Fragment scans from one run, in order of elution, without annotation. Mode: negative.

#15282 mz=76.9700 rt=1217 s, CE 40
59.9670 2
59.9851 1
76.9700 100

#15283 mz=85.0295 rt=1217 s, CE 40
50.8777 30
71.2605 31
72.8717 33
73.9783 27
85.0295 100

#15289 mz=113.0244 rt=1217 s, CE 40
50.8465 3
50.9267 3
66.1159 3
68.9958 100
73.6209 3

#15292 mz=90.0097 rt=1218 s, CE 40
50.1872 1
57.9701 1
63.1219 2
90.0098 100

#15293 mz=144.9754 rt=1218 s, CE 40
59.2300 80
60.7094 83
69.4659 94
71.7583 100
96.7760 82

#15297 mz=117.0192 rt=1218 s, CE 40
99.9259 100

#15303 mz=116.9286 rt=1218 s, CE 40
52.2998 2
77.0820 3
100.9259 100

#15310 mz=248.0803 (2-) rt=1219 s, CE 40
51.2444 5
57.3004 6
60.8309 5
61.9882 52
79.7463 5
79.9574 7
115.6758 5
142.5159 5
162.8933 7
184.0017 71
184.5047 9
201.9000 6
248.0801 100
384.1486 6

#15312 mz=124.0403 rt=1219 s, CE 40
65.2711 41
67.1809 52
96.6724 51
124.0406 100

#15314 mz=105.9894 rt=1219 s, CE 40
59.9964 100
78.9592 40
94.1240 14

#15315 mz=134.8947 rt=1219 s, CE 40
56.0460 4
99.9260 5
134.8948 100

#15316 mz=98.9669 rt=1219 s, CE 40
54.8470 100
81.6743 95

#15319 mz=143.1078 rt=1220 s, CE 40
99.9260 100
101.4679 31
123.9292 41

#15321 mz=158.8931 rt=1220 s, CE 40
141.8902 8
158.8932 100

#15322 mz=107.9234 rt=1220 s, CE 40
78.1458 11
80.5736 13
95.9963 12
99.9259 100

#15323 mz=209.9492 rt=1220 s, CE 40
61.9883 100
142.0020 6
195.0171 11
205.1719 6
209.9489 43

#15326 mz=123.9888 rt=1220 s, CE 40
50.3645 100

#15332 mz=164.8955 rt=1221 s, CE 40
51.9354 3
74.9908 8
79.8764 3
91.0223 3
93.0009 4
121.0296 35
137.0243 3
140.1042 3
147.8929 7
149.0095 76
164.8955 100

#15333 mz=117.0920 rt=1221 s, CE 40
99.9259 100

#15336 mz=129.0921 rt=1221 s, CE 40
106.5695 19
113.6498 19
116.8825 21
129.0919 100

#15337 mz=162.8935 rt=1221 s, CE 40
56.9955 2
61.9882 4
100.9261 2
101.0241 3
113.0240 1
115.9205 3
116.9209 67
119.0500 2
122.9675 2
133.0655 7
145.8903 6
147.0818 2
162.8936 100

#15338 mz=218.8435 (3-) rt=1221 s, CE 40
54.7931 12
54.7965 13
116.9287 9
118.9181 15
186.8538 100
201.8506 30
204.8643 39
218.8459 36

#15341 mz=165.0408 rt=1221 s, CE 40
74.9907 13
87.0845 3
121.0296 42
136.0541 4
147.8932 8
149.0096 100
150.0322 5
165.0412 20

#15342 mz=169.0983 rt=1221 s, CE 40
80.0929 9
125.0972 100
169.0999 75

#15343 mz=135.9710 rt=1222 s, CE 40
64.0050 20
109.9420 85
135.9713 100

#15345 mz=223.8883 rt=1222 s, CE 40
61.9882 100
88.0335 4
89.0419 5
162.0112 4

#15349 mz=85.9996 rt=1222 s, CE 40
56.0965 3
70.0703 3
74.1890 4
75.4595 3
85.9997 100

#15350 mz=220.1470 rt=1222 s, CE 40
55.0365 1
55.0442 1
55.0467 1
116.9286 3
118.9178 1
148.0529 6
177.1289 1
187.8533 1
202.8514 1
205.1236 31
205.8643 2
208.2177 1
220.1471 100

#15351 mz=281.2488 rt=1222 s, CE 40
214.9146 4
281.2489 100

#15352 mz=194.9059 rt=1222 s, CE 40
73.9148 3
107.0139 6
107.9918 3
117.9288 12
125.0238 4
135.0087 19
153.0195 8
160.8924 6
177.8953 100
178.9028 14
181.0018 66

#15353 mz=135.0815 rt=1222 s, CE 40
75.0048 21
99.9255 28
135.0812 100

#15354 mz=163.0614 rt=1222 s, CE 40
56.9956 4
61.9882 8
89.0423 3
101.0242 4
115.9207 4
116.9209 100
117.9187 2
122.9677 3
133.0662 16
145.8906 11
147.0305 2
147.0811 5
163.0623 13

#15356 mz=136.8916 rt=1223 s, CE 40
65.0014 25
83.0333 12
136.8918 100

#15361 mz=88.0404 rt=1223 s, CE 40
51.1193 37
54.0648 30
55.8560 31
88.0405 100

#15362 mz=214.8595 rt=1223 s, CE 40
85.8829 5
90.9235 9
114.9343 40
116.9286 36
197.8568 100
214.8596 88

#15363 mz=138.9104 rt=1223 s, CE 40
109.0250 15
115.9208 100
138.9105 52

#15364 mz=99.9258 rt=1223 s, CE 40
53.7388 3
69.4113 3
73.3801 3
77.2780 3
99.9258 100

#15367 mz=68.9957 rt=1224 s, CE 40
54.8588 7
54.9169 8
68.9957 100

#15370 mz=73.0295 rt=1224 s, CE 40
50.4899 3
55.7579 3
62.7857 3
73.0294 100

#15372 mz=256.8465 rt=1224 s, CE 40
83.0501 3
99.9261 3
116.9285 100

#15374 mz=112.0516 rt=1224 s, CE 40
50.5464 14
51.5711 14
75.2213 12
76.7757 14
82.7955 14
96.1992 16
112.0518 100

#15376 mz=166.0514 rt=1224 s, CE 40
68.9956 1
79.9574 58
80.9651 4
136.0529 2
166.0543 100

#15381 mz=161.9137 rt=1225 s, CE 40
115.9207 100
161.9138 17

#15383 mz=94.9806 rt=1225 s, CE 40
71.7932 3
71.9825 3
77.9696 100

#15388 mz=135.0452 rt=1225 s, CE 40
98.8783 76
135.0452 100

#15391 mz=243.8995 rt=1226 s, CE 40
61.9882 100
138.0197 2
151.9131 3
197.9066 26
243.8996 35

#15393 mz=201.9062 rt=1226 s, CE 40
99.9258 5
116.9286 100

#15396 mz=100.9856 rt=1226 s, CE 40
51.0334 38
56.9956 100
73.0302 42
74.0486 38
96.0833 39

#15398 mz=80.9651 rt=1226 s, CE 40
59.9124 5
66.0508 4
78.9591 9
80.9652 100

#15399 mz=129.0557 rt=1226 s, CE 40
62.1101 82
63.5784 85
77.8698 91
87.5375 93
98.3557 96
100.0126 95
115.6160 100

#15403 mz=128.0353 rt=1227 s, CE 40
55.3830 21
61.2083 22
87.5034 25
102.4300 23
114.5157 26
128.0357 100

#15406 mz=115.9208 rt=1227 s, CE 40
52.1397 6
68.5728 6
74.9528 7
99.9258 42
115.9208 100

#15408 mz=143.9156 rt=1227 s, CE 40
54.0766 11
99.9258 100

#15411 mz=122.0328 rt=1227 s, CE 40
92.9475 48
94.0297 100
96.1103 54
113.9462 52

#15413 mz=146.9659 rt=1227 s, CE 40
55.5819 7
58.8279 6
61.9883 100
62.5089 7
86.7791 7
100.5896 7
143.5325 8

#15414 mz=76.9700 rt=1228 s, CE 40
59.9671 3
59.9851 1
76.9700 100

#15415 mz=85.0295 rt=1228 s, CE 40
50.4001 30
57.0252 39
72.2730 30
76.3418 33
81.6317 33
85.0295 100

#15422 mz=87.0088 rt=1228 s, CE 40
55.4242 24
70.0880 24
78.9591 100

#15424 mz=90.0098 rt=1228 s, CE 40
67.8639 1
68.3142 2
68.4551 2
90.0097 100

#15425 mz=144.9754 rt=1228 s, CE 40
56.0537 79
96.8700 76
100.9259 100
108.0101 86
123.0922 94
128.8293 77

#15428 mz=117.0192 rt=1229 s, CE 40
99.9258 100

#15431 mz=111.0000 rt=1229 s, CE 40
52.6328 13
65.9983 38
75.7710 14
107.6518 14
111.0004 100

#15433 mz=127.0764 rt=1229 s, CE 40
52.0312 100

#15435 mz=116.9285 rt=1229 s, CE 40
79.6986 2
100.6990 2
100.9259 100
110.7675 2
114.8962 2

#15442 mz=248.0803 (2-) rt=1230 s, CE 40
52.3836 6
58.5209 5
61.8926 6
61.9882 48
63.9077 6
152.6759 7
184.0018 98
184.5056 11
233.8251 7
248.0801 100
449.6079 6

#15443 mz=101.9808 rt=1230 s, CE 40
61.9882 100
62.5878 32
65.5899 31
73.0296 45
96.5666 37

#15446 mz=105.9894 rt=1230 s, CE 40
59.9963 100
73.0657 14
78.9590 58
83.9297 13

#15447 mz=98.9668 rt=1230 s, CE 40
61.3404 79
67.2880 100
71.6770 71
93.2960 82

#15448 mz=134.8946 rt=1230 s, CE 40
90.9234 4
99.9257 4
134.8947 100

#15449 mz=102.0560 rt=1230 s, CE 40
52.9123 41
60.0517 43
61.9883 100
102.0560 99

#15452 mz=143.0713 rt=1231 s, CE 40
56.4605 64
85.7548 71
87.3033 65
99.9259 100
111.4904 66
139.5381 72

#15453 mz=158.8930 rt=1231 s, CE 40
97.0657 3
119.8595 3
141.8905 5
158.8932 100

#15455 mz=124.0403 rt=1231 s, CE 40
67.7007 38
108.1302 36
109.7550 36
109.8915 36
120.2773 37
124.0404 100

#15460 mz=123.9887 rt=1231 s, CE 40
50.4698 82
52.9765 94
53.8719 79
55.2003 86
64.7270 95
76.1847 92
87.5364 100
120.3083 91

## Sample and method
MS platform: Thermo Q Exactive HF-X Orbitrap
Run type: pooled QC
Method: negative ion data-dependent MS/MS
This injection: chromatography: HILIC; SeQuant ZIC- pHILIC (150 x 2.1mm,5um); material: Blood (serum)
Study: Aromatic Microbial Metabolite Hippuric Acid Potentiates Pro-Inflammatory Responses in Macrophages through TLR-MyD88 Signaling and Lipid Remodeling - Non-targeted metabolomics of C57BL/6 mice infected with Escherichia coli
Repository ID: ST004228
